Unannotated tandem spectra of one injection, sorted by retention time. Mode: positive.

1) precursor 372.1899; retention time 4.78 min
120.075 10
161.102 100
162.106 11
179.113 16
183.144 10
209.103 51
210.108 9
212.121 8
214.103 26
216.118 20
227.114 6
229.150 56
280.178 6
308.173 18
309.177 7
326.184 9
354.179 74
355.182 17

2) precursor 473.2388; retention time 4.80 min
148.054 16
158.091 69
185.102 51
196.071 30
204.082 100
214.103 42
214.140 16
215.134 23
231.093 27
243.130 26
245.124 16
264.120 54
271.126 40
298.188 38
317.168 58
396.223 31
470.228 22
471.215 28

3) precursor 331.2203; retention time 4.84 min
112.106 6
158.091 10
172.128 100
173.131 11
176.102 20
197.053 7
198.061 93
199.064 13
212.099 5
214.057 59
215.060 9
221.124 6
232.068 13
237.120 5
239.089 4
242.052 6
267.084 8
313.091 23

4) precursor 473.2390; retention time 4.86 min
141.096 11
148.055 22
156.075 14
158.091 100
168.075 15
185.102 76
196.071 45
204.082 11
213.098 17
214.103 11
253.115 21
261.141 11
271.126 51
281.162 16
298.188 60
299.191 12
309.084 24
407.170 12

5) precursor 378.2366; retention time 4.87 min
120.075 33
162.086 8
176.102 7
183.144 19
186.107 9
198.107 8
200.123 8
217.129 23
218.126 10
221.124 12
221.160 13
222.108 17
227.171 12
229.150 100
230.154 14
263.136 44
376.221 8
378.237 10

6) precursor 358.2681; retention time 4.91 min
173.123 8
180.097 100
181.100 10
194.113 12
198.108 6
199.176 14
208.092 5
212.103 9
228.097 6
245.124 9
256.093 23
258.108 5
283.104 5
284.089 24
298.105 5
308.089 8
326.100 5
355.185 7

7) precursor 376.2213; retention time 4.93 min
120.075 36
164.101 21
166.081 23
183.144 67
185.066 18
185.160 27
188.065 27
198.108 32
200.123 51
214.103 22
215.077 23
220.129 18
222.108 27
229.150 100
263.136 76
319.163 36
323.194 25
361.120 54

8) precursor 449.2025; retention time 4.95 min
243.084 29
244.092 100
245.095 13
331.174 10
378.152 51
379.158 28
380.162 5

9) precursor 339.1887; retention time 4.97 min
161.102 50
175.117 19
179.113 18
180.097 12
183.087 18
183.144 36
194.113 25
205.129 12
207.108 100
219.108 13
221.124 24
229.150 14
231.181 22
275.173 46
277.188 25
293.183 21
321.179 19
339.189 74

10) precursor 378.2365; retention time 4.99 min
120.076 15
183.087 15
185.160 19
187.139 21
198.108 28
200.124 18
212.123 18
213.155 18
214.093 14
227.171 13
229.093 47
229.150 25
239.078 33
244.092 33
257.099 100
258.103 17
282.085 40
300.095 18

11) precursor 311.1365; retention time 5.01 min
114.036 9
119.043 11
120.075 60
121.078 6
130.059 11
132.075 9
136.070 100
137.073 8
146.054 19
147.061 6
148.070 6
160.070 7
177.097 10
205.093 14
214.057 9
221.092 6
238.119 63
239.122 10

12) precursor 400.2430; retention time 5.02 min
169.128 100
186.107 38
194.112 40
197.124 12
204.118 66
212.122 12
229.125 15
239.135 64
240.098 18
240.138 15
241.150 14
257.183 12
273.193 14
336.189 18
338.162 25
339.168 18
396.223 17
397.227 13

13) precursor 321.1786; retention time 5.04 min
120.075 10
126.122 7
128.101 12
132.074 4
136.056 5
144.075 6
162.024 5
162.086 11
174.122 100
175.126 36
188.066 6
208.092 7
220.129 71
221.132 27
260.104 4

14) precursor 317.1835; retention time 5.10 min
120.075 34
128.101 28
154.081 53
162.024 29
170.113 36
174.122 100
188.066 43
190.020 29
203.113 28
208.094 31
220.129 86
224.102 25
238.118 28
239.114 100
285.120 64
314.136 42
315.169 26
317.184 84

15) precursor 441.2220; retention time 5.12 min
120.075 11
128.101 17
198.086 22
210.108 18
212.123 11
228.098 10
230.113 14
230.134 17
246.109 18
258.130 11
264.120 46
279.167 16
311.173 15
313.127 15
357.179 100
358.182 23
387.190 22
405.201 27

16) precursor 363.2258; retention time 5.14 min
136.070 4
165.049 13
204.133 46
205.137 6
250.140 100
251.143 15

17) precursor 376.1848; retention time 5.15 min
120.075 11
170.055 100
170.112 8
171.058 11
173.123 8
183.108 7
184.071 19
197.124 10
209.103 14
214.139 7
215.077 10
216.118 9
218.113 26
229.093 11
229.151 7
241.151 10
255.109 33
373.175 21

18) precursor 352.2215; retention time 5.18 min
133.070 6
175.118 100
176.123 15
177.133 8
190.118 8
193.129 14
197.124 6
207.108 5
221.124 8
288.204 15
334.210 62
335.213 11

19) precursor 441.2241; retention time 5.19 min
120.075 17
162.086 48
183.144 28
198.086 27
210.108 21
229.150 67
230.154 10
246.109 16
258.130 12
264.120 34
279.167 20
311.172 16
321.178 13
357.179 100
358.182 23
387.190 18
405.201 14
438.259 21

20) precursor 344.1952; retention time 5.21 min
141.096 32
150.086 62
158.091 49
168.076 21
183.144 48
195.050 16
211.103 23
235.083 17
251.078 22
263.078 20
281.089 100
282.092 19
291.074 19
297.157 23
299.100 35
309.084 86
327.096 19
341.184 17

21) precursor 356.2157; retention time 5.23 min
129.060 18
132.096 13
161.102 7
169.128 7
175.118 11
196.092 5
197.124 100
198.127 11
207.108 13
221.124 14
226.082 23
251.077 5
281.089 21
282.092 4
299.100 9
309.084 10
327.096 5
353.205 11

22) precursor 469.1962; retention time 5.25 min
156.074 4
209.124 3
214.103 4
227.062 6
248.103 5
264.120 8
285.121 3
309.178 3
321.142 8
322.210 5
334.212 4
337.174 14
339.188 3
352.164 4
406.233 8
466.254 10
467.258 4
469.197 100

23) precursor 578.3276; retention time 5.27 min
204.118 20
216.118 14
230.135 38
248.146 23
256.129 19
263.172 100
264.175 18
275.173 14
291.168 65
293.183 46
311.193 30
321.178 27
329.204 17
381.200 15
494.285 38
575.293 16
576.262 15
576.294 19

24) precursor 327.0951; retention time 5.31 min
120.075 10
156.075 14
168.076 11
169.071 14
170.112 15
180.097 15
183.086 9
184.071 11
188.066 11
188.138 68
200.160 17
214.082 21
215.077 31
229.093 12
234.145 100
249.192 25
265.094 11
281.089 18

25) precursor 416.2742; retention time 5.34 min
130.044 8
183.144 27
185.160 39
186.107 65
187.111 7
204.118 100
205.122 10
269.147 4
303.189 10

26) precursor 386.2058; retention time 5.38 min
164.101 18
209.066 38
209.103 100
210.107 27
212.123 36
214.139 27
227.114 16
230.134 36
237.062 27
255.167 15
258.130 34
322.189 17
323.194 32
325.210 14
343.220 28
368.195 64
369.198 16
371.216 30

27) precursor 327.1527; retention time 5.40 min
125.041 6
126.048 4
140.065 45
150.049 6
152.065 4
156.060 4
168.060 100
169.064 9
170.075 9
194.112 7
196.056 5
214.082 19
225.155 4
281.147 8

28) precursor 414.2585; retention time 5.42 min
182.076 16
183.144 96
185.159 27
186.107 59
204.118 100
220.093 16
251.137 18
254.125 31
255.167 15
257.182 27
295.162 24
335.195 16
353.148 26
396.227 15
411.191 17
411.229 19
412.192 17
412.226 18

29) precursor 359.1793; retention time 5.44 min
128.028 16
154.080 6
168.096 50
170.075 8
182.077 8
186.086 10
195.087 53
196.092 100
197.095 11
202.081 87
203.085 10
207.087 7
214.103 37
281.089 20
283.177 12
285.121 26
299.100 7
309.084 10

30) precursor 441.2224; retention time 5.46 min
120.075 16
134.090 5
144.075 5
162.086 100
163.089 11
174.107 5
183.144 10
198.086 8
211.139 7
246.109 5
264.120 15
275.172 6
279.167 12
321.178 14
357.179 15

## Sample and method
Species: Aspergillus fumigatus
Acquired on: impact II
Strain: CBS144.89
Medium: YPD
Title: Aspergillus fumigatus CBS144.89 in different media
Accession: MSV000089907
